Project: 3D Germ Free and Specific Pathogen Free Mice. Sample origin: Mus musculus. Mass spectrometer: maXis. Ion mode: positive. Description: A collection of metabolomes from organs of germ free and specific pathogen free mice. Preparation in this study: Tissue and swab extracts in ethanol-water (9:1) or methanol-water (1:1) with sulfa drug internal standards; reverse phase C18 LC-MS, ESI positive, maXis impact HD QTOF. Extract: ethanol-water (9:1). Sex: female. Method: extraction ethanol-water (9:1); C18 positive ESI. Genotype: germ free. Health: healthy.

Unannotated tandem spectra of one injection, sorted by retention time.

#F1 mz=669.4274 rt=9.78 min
m/z	rel. int.
669.4323	1.000
87.0434	0.362
203.1271	0.312
200.1290	0.228
229.1400	0.187
145.0850	0.183
261.1631	0.183
477.3047	0.168
204.1354	0.163
415.2217	0.152
259.1591	0.151
666.4295	0.151
632.3441	0.135
458.6896	0.131
348.1781	0.123
179.1248	0.121
206.8972	0.121
196.9969	0.118

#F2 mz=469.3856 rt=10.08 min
m/z	rel. int.
469.3858	1.000
95.0819	0.044
140.0633	0.044
109.1011	0.042
467.5336	0.040
139.0747	0.036
329.1430	0.036
415.7290	0.034
107.0902	0.034
122.9285	0.034
371.1487	0.033
242.2750	0.033
373.1850	0.033
183.1430	0.032
153.0011	0.031
467.2966	0.031
467.2265	0.031
335.1496	0.030

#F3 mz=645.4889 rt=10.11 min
m/z	rel. int.
645.4936	1.000
643.4431	0.109
157.1216	0.097
380.0130	0.097
263.1264	0.088
371.1642	0.086
397.2148	0.086
465.6725	0.084
333.1003	0.083
472.2674	0.082
221.0799	0.078
369.1869	0.078
601.5440	0.078
284.9129	0.076
189.0736	0.075
585.5771	0.073
133.0969	0.072
93.0691	0.071

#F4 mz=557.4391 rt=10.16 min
m/z	rel. int.
557.4379	1.000
511.4521	0.084
486.2670	0.080
172.1023	0.066
87.0485	0.056
407.3297	0.056
555.3802	0.056
128.1085	0.055
164.9188	0.055
513.4106	0.054
261.1472	0.051
286.8448	0.050
157.1051	0.049
471.3307	0.048
536.9875	0.048
399.0594	0.047
444.2789	0.046
316.1930	0.045

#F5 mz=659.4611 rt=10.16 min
m/z	rel. int.
495.2647	1.000
551.3304	0.762
607.3933	0.728
551.4117	0.214
599.4421	0.190
418.2827	0.182
417.2661	0.175
577.4551	0.175
451.2487	0.170
593.3864	0.163
177.1113	0.161
269.1582	0.156
363.1770	0.153
436.8813	0.148
657.6227	0.148
219.0865	0.141
439.2819	0.141
251.1383	0.139

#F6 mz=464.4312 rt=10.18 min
m/z	rel. int.
85.1022	1.000
224.7424	0.778
271.3019	0.778
109.1003	0.711
299.1479	0.689
446.3470	0.678
125.1358	0.656
255.2650	0.656
117.0908	0.633
419.3608	0.611
302.1466	0.600
462.3757	0.600
101.0619	0.578
111.1140	0.578
133.0855	0.578
82.0734	0.567
462.4166	0.567
265.1425	0.556

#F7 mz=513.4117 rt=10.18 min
m/z	rel. int.
513.4120	1.000
108.0882	0.047
322.9411	0.042
511.5736	0.040
371.8886	0.039
441.3718	0.039
379.2527	0.039
467.3172	0.037
492.8777	0.037
184.8939	0.036
335.8089	0.036
176.0600	0.033
273.0630	0.033
306.7144	0.033
411.2911	0.033
449.4728	0.033
511.4927	0.032
87.0448	0.031

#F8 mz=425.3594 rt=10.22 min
m/z	rel. int.
425.3601	1.000
81.0715	0.092
127.0868	0.092
268.1546	0.086
95.0839	0.080
286.8380	0.076
123.0785	0.073
324.3307	0.072
381.2503	0.072
367.2073	0.067
147.1208	0.065
257.1312	0.065
192.1529	0.064
200.9167	0.064
267.2732	0.064
365.3470	0.061
406.3750	0.061
423.2326	0.058

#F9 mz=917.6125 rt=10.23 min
m/z	rel. int.
637.3051	1.000
471.2371	0.996
415.1758	0.869
527.3024	0.806
693.3627	0.742
581.2389	0.651
619.2946	0.639
731.4207	0.591
582.2368	0.524
563.2298	0.508
529.3177	0.413
694.3605	0.413
472.2431	0.405
528.3040	0.389
749.4286	0.373
732.4152	0.357
639.3042	0.322
583.2438	0.302

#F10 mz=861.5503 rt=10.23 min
m/z	rel. int.
415.1735	1.000
471.2370	0.814
527.3037	0.814
528.3021	0.564
581.2473	0.294
473.2573	0.264
481.8016	0.246
637.2989	0.237
229.1538	0.225
564.2317	0.213
329.2370	0.204
583.3607	0.204
199.0838	0.201
472.2424	0.201
631.2122	0.201
669.9188	0.195
693.3537	0.195
387.2353	0.189

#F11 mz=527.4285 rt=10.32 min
m/z	rel. int.
527.4282	1.000
185.0825	0.105
312.9353	0.100
180.9011	0.096
525.2892	0.096
177.1642	0.094
484.4582	0.089
524.3264	0.081
301.0797	0.077
357.2199	0.077
191.8968	0.076
358.1418	0.074
525.4375	0.073
89.0593	0.072
381.2581	0.072
151.1480	0.069
163.1037	0.069
435.1793	0.069

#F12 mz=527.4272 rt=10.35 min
m/z	rel. int.
527.4268	1.000
525.2990	0.076
184.8877	0.074
193.0661	0.068
286.2693	0.068
437.2841	0.067
371.1545	0.062
489.0190	0.062
191.8967	0.060
220.0909	0.059
299.2543	0.059
469.3240	0.059
273.0858	0.058
277.1445	0.058
326.3542	0.058
424.2309	0.058
524.2306	0.058
135.1227	0.057

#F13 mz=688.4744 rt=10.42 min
m/z	rel. int.
688.4720	1.000
685.4314	0.329
686.4414	0.223
157.1218	0.213
171.1047	0.172
159.1471	0.161
117.0928	0.159
159.1270	0.159
244.1721	0.147
56.0410	0.145
404.4056	0.143
185.8510	0.141
284.2378	0.139
203.1290	0.135
195.1152	0.133
206.1372	0.133
262.1403	0.125
577.3416	0.125

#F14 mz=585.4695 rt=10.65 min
m/z	rel. int.
585.4696	1.000
582.8698	0.102
276.1993	0.099
355.2546	0.087
227.0250	0.084
417.3728	0.077
499.4089	0.075
281.2981	0.071
403.0486	0.070
417.9863	0.070
582.3883	0.070
227.1209	0.065
529.5013	0.065
195.1379	0.064
291.1876	0.064
388.2143	0.063
406.1955	0.063
577.4577	0.063

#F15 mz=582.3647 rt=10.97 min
m/z	rel. int.
155.0762	1.000
537.5258	0.974
245.1303	0.934
139.0186	0.855
313.3401	0.842
217.0817	0.816
226.0137	0.803
394.9919	0.803
580.4540	0.803
152.9571	0.790
412.9741	0.790
228.8076	0.776
580.3421	0.776
198.2267	0.763
277.2210	0.763
164.9240	0.750
469.7916	0.750
157.1003	0.737

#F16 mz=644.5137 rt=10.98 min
m/z	rel. int.
644.5194	1.000
641.5802	0.259
199.0756	0.232
98.0630	0.191
533.2542	0.188
205.1913	0.180
371.2298	0.169
517.0829	0.167
158.9645	0.164
580.5381	0.164
87.0430	0.161
273.0731	0.161
341.2110	0.161
372.2646	0.158
166.0953	0.156
325.2101	0.156
230.0270	0.153
325.2423	0.153

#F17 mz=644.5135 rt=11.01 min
m/z	rel. int.
644.5182	1.000
641.9307	0.117
307.0175	0.108
409.0490	0.104
219.0249	0.101
288.8383	0.101
215.0714	0.100
188.1294	0.098
214.2326	0.098
445.1555	0.097
167.0934	0.094
219.0691	0.094
287.1212	0.092
359.1557	0.092
439.1602	0.092
300.8145	0.089
598.4756	0.089
613.3718	0.089

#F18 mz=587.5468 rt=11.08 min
m/z	rel. int.
587.5436	1.000
585.4626	0.082
380.2532	0.072
219.1157	0.071
246.0739	0.071
254.9808	0.068
142.9030	0.067
219.1422	0.067
363.2562	0.066
149.1287	0.063
162.9995	0.061
198.1256	0.061
141.0744	0.060
233.9596	0.059
566.7115	0.059
125.0890	0.057
249.8771	0.057
244.9868	0.056

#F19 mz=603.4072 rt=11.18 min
m/z	rel. int.
603.4050	1.000
601.4774	0.306
601.5307	0.263
164.9826	0.221
237.1142	0.207
437.2020	0.190
403.2557	0.170
477.2441	0.161
600.5461	0.161
433.3193	0.159
140.1175	0.156
482.5262	0.156
523.4845	0.153
227.1296	0.150
307.8257	0.145
469.3776	0.145
537.2684	0.145
98.1082	0.142

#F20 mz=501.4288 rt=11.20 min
m/z	rel. int.
501.4237	1.000
457.2821	0.917
499.3646	0.858
458.2822	0.842
213.1340	0.567
145.1000	0.550
234.1026	0.550
87.0447	0.533
198.0921	0.517
176.0704	0.500
499.1551	0.492
242.9284	0.475
257.9031	0.475
235.1378	0.467
499.4113	0.467
473.2097	0.450
161.0588	0.433
356.1311	0.417

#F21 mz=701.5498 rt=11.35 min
m/z	rel. int.
701.5538	1.000
699.6308	0.136
437.2965	0.126
215.1414	0.115
291.7199	0.108
205.1627	0.106
242.2194	0.106
293.0353	0.106
312.8367	0.106
688.1306	0.104
667.0917	0.102
699.0104	0.102
173.1155	0.101
186.1189	0.101
203.1289	0.101
233.1728	0.101
316.2069	0.101
87.0466	0.097

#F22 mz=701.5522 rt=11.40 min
m/z	rel. int.
701.5525	1.000
298.1688	0.066
175.1301	0.050
699.0671	0.047
698.9498	0.045
234.2122	0.042
458.8048	0.042
699.7505	0.040
256.2692	0.038
498.4005	0.038
698.4396	0.038
90.9735	0.038
342.9386	0.038
630.3336	0.038
349.2437	0.037
699.4246	0.036
593.0570	0.036
87.0466	0.035

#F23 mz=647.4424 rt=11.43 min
m/z	rel. int.
647.4419	1.000
163.0022	0.286
535.3248	0.228
645.5280	0.188
287.2523	0.165
464.3781	0.163
218.9276	0.151
342.7619	0.151
511.4161	0.146
103.9863	0.140
326.1999	0.137
301.1729	0.135
362.1662	0.135
444.0861	0.135
536.3151	0.135
344.0254	0.133
398.1109	0.133
497.1675	0.133

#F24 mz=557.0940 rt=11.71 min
m/z	rel. int.
87.0429	1.000
261.0635	0.985
179.1008	0.969
181.0828	0.969
385.1803	0.907
216.9261	0.877
500.3769	0.862
509.4128	0.846
538.4114	0.846
135.1226	0.831
515.3207	0.816
269.1319	0.800
357.1483	0.800
554.4327	0.769
158.9642	0.754
354.0371	0.754
513.3820	0.754
181.0079	0.738

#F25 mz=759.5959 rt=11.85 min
m/z	rel. int.
759.5922	1.000
256.2588	0.145
758.0041	0.142
208.0657	0.120
698.4633	0.120
757.4888	0.120
175.1355	0.113
616.5855	0.110
273.1058	0.102
453.1723	0.100
507.0249	0.099
511.2501	0.099
609.2528	0.097
247.1230	0.096
439.1488	0.096
691.0285	0.096
310.0306	0.093
259.1243	0.089

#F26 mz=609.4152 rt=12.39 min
m/z	rel. int.
609.4200	1.000
282.3172	0.729
520.5803	0.400
521.5768	0.273
283.2688	0.221
158.9647	0.217
270.3109	0.190
282.2112	0.174
87.9765	0.162
204.1760	0.162
210.0576	0.142
221.0122	0.142
527.4632	0.138
120.8439	0.135
269.3100	0.135
369.2600	0.135
150.9356	0.131
191.1762	0.131

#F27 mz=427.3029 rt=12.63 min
m/z	rel. int.
427.3015	1.000
371.1591	0.216
358.1470	0.165
397.1951	0.163
425.3584	0.161
425.2867	0.159
266.1305	0.146
149.0317	0.138
179.1035	0.134
226.9486	0.134
291.1770	0.134
218.9834	0.132
425.1977	0.132
184.9905	0.124
80.9463	0.122
85.0295	0.120
184.9013	0.120
211.1016	0.118

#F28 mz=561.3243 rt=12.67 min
m/z	rel. int.
559.3816	1.000
561.3201	0.721
559.5148	0.423
90.9742	0.206
89.0631	0.185
515.3204	0.158
135.0073	0.151
235.1167	0.142
244.8472	0.142
472.3328	0.142
271.1122	0.137
361.2213	0.137
399.2463	0.135
311.1657	0.133
338.2395	0.130
457.3119	0.130
293.0085	0.128
423.2780	0.121

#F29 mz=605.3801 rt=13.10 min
m/z	rel. int.
537.3986	1.000
538.3972	0.388
603.4069	0.226
539.3888	0.197
282.3122	0.128
602.3004	0.113
415.7051	0.111
520.5847	0.111
197.1087	0.108
310.3351	0.100
540.3926	0.093
180.9466	0.092
242.2815	0.092
289.0374	0.092
328.7648	0.089
429.2780	0.089
219.0248	0.087
473.9540	0.087

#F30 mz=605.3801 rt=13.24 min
m/z	rel. int.
537.3945	1.000
538.3950	0.516
226.9495	0.165
539.3971	0.141
235.9646	0.137
475.3481	0.126
239.0403	0.124
187.1461	0.122
166.0874	0.118
334.8331	0.118
200.9431	0.116
149.0219	0.113
158.9667	0.113
336.9315	0.113
177.1059	0.109
387.1335	0.103
437.8371	0.096
253.8806	0.094

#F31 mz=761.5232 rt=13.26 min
m/z	rel. int.
247.1156	1.000
537.3912	0.347
184.0725	0.329
248.1271	0.167
124.0380	0.152
216.9311	0.152
538.3932	0.151
577.5168	0.114
226.9512	0.100
182.9898	0.092
242.9222	0.092
249.1550	0.088
187.0564	0.086
205.1055	0.086
243.3055	0.082
412.1297	0.082
198.9632	0.080
280.9998	0.080

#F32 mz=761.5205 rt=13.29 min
m/z	rel. int.
247.1148	1.000
537.3967	0.282
184.0744	0.245
248.1184	0.231
124.0367	0.201
243.2855	0.184
538.3981	0.164
334.0732	0.130
125.0001	0.127
96.9264	0.108
117.0929	0.108
311.1548	0.108
163.0833	0.106
113.0543	0.093
591.0591	0.093
186.0762	0.090
173.0057	0.088
624.9200	0.086

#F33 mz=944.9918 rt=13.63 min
m/z	rel. int.
944.9885	1.000
336.8107	0.824
814.9112	0.824
129.1047	0.765
115.0902	0.657
493.1150	0.608
752.2026	0.578
304.8888	0.569
469.9757	0.569
222.9218	0.559
295.9174	0.549
350.8386	0.549
245.0768	0.539
292.9669	0.539
482.2722	0.539
252.9215	0.519
382.2362	0.519
244.9181	0.510
